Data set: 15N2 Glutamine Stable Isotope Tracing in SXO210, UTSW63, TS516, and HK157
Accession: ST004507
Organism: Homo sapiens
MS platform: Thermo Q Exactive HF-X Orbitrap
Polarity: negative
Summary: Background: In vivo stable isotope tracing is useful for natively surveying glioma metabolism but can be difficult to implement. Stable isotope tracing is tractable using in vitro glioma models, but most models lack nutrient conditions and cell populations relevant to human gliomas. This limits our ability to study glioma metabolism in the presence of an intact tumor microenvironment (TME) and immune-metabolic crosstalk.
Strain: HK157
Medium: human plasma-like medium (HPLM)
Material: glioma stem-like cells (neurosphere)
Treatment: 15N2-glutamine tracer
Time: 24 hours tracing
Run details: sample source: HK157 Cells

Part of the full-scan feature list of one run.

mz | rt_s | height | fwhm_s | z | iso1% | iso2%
414.888 | 771 | 4.5e4 | 71 | - | - | -
483.985 | 771 | 4.0e4 | 12 | - | - | -
483.972 | 771 | 3.8e4 | 7 | - | - | -
384.957 | 771 | 3.8e4 | 29 | - | - | -
294.993 | 771 | 3.6e4 | 16 | - | - | -
419.987 | 771 | 3.5e4 | 6 | - | - | -
468.011 | 771 | 3.1e4 | 6 | - | - | -
192.023 | 772 | 8.9e4 | 22 | - | - | -
386.008 | 772 | 7.4e4 | 12 | - | - | -
194.909 | 772 | 7.1e4 | 21 | - | - | -
88.988 | 772 | 6.8e4 | 13 | - | - | -
361.007 | 772 | 5.7e4 | 11 | - | - | -
196.061 | 772 | 5.5e4 | 11 | - | - | -
227.913 | 772 | 4.9e4 | 39 | - | - | -
119.037 | 772 | 4.6e4 | 22 | - | - | -
101.079 | 772 | 3.5e4 | 71 | - | - | -
395.974 | 772 | 3.2e4 | 9 | - | - | -
408.899 | 773 | 1.9e5 | 125 | - | - | -
191.023 | 773 | 4.5e4 | 9 | - | - | -
146.046 | 773 | 3.8e4 | 16 | - | - | -
448.858 | 773 | 3.1e4 | 84 | - | - | -
210.931 | 774 | 1.7e5 | 127 | - | - | -
417.956 | 774 | 4.2e4 | 9 | - | - | -
200.912 | 774 | 4.2e4 | 61 | - | - | -
389.891 | 775 | 6.7e4 | 136 | - | - | -
325.161 | 775 | 3.2e4 | 25 | - | - | -
227.101 | 777 | 9.6e4 | 19 | - | - | -
145.098 | 778 | 2.4e5 | 21 | - | - | -
142.929 | 778 | 1.0e5 | 44 | - | - | -
510.876 | 778 | 5.9e4 | 116 | - | - | -
139.975 | 778 | 3.3e4 | 33 | - | - | -
136.943 | 779 | 2.0e5 | 35 | - | - | -
234.921 | 779 | 3.7e4 | 99 | - | - | -
110.940 | 780 | 1.1e5 | 32 | - | - | -
194.956 | 780 | 4.3e4 | 25 | - | - | -
211.939 | 781 | 5.6e4 | 36 | - | - | -
224.852 | 784 | 6.3e4 | 36 | - | - | -
116.905 | 785 | 4.3e4 | 21 | - | - | -
194.856 | 786 | 4.4e4 | 26 | - | - | -
160.999 | 787 | 4.0e4 | 20 | - | - | -
96.977 | 789 | 4.2e4 | 19 | - | - | -
134.046 | 791 | 6.4e4 | 98 | - | - | -
194.909 | 791 | 5.4e4 | 30 | - | - | -
168.993 | 791 | 4.9e4 | 32 | - | - | -
122.024 | 792 | 8.3e4 | 226 | - | - | -
550.861 | 793 | 5.9e4 | 99 | - | - | -
174.992 | 793 | 5.3e4 | 27 | - | - | -
372.878 | 793 | 4.3e4 | 91 | - | - | -
292.946 | 793 | 3.5e4 | 27 | - | - | -
128.010 | 794 | 1.4e5 | 102 | - | - | -
87.020 | 794 | 3.1e4 | 22 | - | - | -
274.947 | 796 | 6.7e4 | 120 | - | - | -
224.854 | 796 | 5.6e4 | 9 | - | - | -
141.047 | 796 | 4.9e4 | 39 | - | - | -
119.059 | 796 | 4.8e4 | 82 | - | - | -
146.046 | 796 | 3.5e4 | 19 | - | - | -
101.079 | 796 | 3.5e4 | 91 | - | - | -
155.037 | 796 | 3.3e4 | 65 | - | - | -
313.931 | 798 | 6.4e4 | 35 | - | - | -
288.909 | 798 | 4.5e4 | 54 | - | - | -
488.905 | 798 | 4.4e4 | 48 | - | - | -
310.902 | 798 | 3.9e4 | 48 | - | - | -
470.894 | 799 | 9.7e4 | 173 | - | - | -
168.994 | 799 | 4.5e4 | 27 | - | - | -
490.840 | 800 | 8.2e4 | 103 | - | - | -
371.880 | 800 | 6.5e4 | 76 | - | - | -
408.891 | 800 | 4.2e4 | 199 | - | - | -
644.818 | 800 | 3.2e4 | 13 | - | - | -
168.985 | 801 | 6.8e4 | 49 | - | - | -
140.986 | 801 | 4.5e4 | 20 | - | - | -
252.944 | 801 | 4.3e4 | 103 | - | - | -
157.062 | 802 | 3.2e4 | 42 | - | - | -
385.112 | 803 | 6.0e4 | 50 | - | - | -
297.153 | 803 | 3.6e4 | 132 | - | - | -
471.894 | 803 | 3.5e4 | 26 | - | - | -
89.026 | 803 | 3.2e4 | 77 | - | - | -
512.822 | 803 | 3.2e4 | 14 | - | - | -
582.814 | 805 | 3.7e4 | 15 | - | - | -
360.989 | 805 | 3.5e4 | 32 | - | - | -
327.181 | 806 | 6.0e4 | 134 | - | - | -
159.066 | 807 | 3.6e4 | 96 | - | - | -
137.024 | 807 | 3.3e4 | 49 | - | - | -
139.999 | 807 | 3.3e4 | 36 | - | - | -
119.011 | 808 | 4.3e4 | 14 | - | - | -
572.843 | 810 | 9.9e4 | 189 | - | - | -
432.898 | 810 | 4.8e4 | 65 | - | - | -
311.914 | 810 | 4.7e4 | 64 | - | - | -
534.887 | 810 | 4.6e4 | 81 | - | - | -
143.021 | 810 | 3.4e4 | 50 | - | - | -
409.898 | 810 | 3.4e4 | 78 | - | - | -
131.082 | 813 | 6.0e4 | 22 | - | - | -
255.107 | 813 | 5.3e4 | 22 | - | - | -
309.170 | 813 | 4.2e4 | 137 | - | - | -
168.994 | 813 | 4.2e4 | 18 | - | - | -
194.856 | 813 | 3.5e4 | 26 | - | - | -
224.853 | 814 | 5.8e4 | 13 | - | - | -
216.036 | 814 | 4.9e4 | 78 | - | - | -
105.019 | 814 | 3.7e4 | 97 | - | - | -
94.993 | 817 | 4.6e5 | 92 | - | - | -
238.891 | 817 | 1.8e5 | 12 | - | - | -
